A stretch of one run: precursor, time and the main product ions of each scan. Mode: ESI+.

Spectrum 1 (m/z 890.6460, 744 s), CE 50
| m/z (Th) | INTENSITY % |
| :--- | :--- |
| 669.5114 | 100 |

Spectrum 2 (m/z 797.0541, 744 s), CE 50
| m/z (Th) | INTENSITY % |
| :--- | :--- |
| 84.0808 | 36 |
| 92.1598 | 29 |
| 105.2993 | 29 |
| 110.0713 | 100 |
| 154.2123 | 25 |
| 167.1986 | 23 |

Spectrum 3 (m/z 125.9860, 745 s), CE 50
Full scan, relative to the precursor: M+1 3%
| m/z (Th) | INTENSITY % |
| :--- | :--- |
| 66.5399 | 23 |
| 71.6555 | 20 |
| 108.0441 | 100 |

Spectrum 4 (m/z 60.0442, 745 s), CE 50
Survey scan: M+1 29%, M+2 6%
| m/z (Th) | INTENSITY % |
| :--- | :--- |
| 42.0337 | 2 |
| 43.0178 | 36 |
| 60.0443 | 100 |

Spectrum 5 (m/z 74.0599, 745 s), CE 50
| m/z (Th) | INTENSITY % |
| :--- | :--- |
| 46.0650 | 100 |
| 74.0603 | 7 |

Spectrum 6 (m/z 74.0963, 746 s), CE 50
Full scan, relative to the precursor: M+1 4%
| m/z (Th) | INTENSITY % |
| :--- | :--- |
| 46.0650 | 10 |
| 74.0963 | 100 |

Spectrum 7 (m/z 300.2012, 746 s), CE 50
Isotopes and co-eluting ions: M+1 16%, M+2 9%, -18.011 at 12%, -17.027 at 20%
| m/z (Th) | INTENSITY % |
| :--- | :--- |
| 50.7281 | 76 |
| 53.3771 | 88 |
| 61.6969 | 75 |
| 106.1302 | 86 |
| 295.8078 | 100 |

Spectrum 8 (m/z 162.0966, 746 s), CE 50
| m/z (Th) | INTENSITY % |
| :--- | :--- |
| 42.3005 | 18 |
| 70.1712 | 19 |
| 76.3744 | 18 |
| 107.1736 | 21 |
| 109.3132 | 23 |
| 115.0879 | 100 |

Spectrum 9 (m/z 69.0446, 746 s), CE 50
| m/z (Th) | INTENSITY % |
| :--- | :--- |
| 50.2771 | 12 |
| 55.3051 | 15 |
| 64.3895 | 13 |
| 69.0447 | 100 |

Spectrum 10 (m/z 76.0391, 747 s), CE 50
| m/z (Th) | INTENSITY % |
| :--- | :--- |
| 40.7376 | 61 |
| 49.4095 | 65 |
| 51.5655 | 68 |
| 76.0394 | 100 |

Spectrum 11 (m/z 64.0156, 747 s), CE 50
| m/z (Th) | INTENSITY % |
| :--- | :--- |
| 47.6705 | 100 |
| 51.2266 | 95 |

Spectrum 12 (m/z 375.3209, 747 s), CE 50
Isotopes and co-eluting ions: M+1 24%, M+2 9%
| m/z (Th) | INTENSITY % |
| :--- | :--- |
| 63.7575 | 48 |
| 228.4204 | 100 |

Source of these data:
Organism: Homo sapiens (uninfected)
Instrument: Thermo Orbitrap Exploris 240
Dose: 41 µM
Time: 12 h
Material: red blood cells
Health: uninfected
Run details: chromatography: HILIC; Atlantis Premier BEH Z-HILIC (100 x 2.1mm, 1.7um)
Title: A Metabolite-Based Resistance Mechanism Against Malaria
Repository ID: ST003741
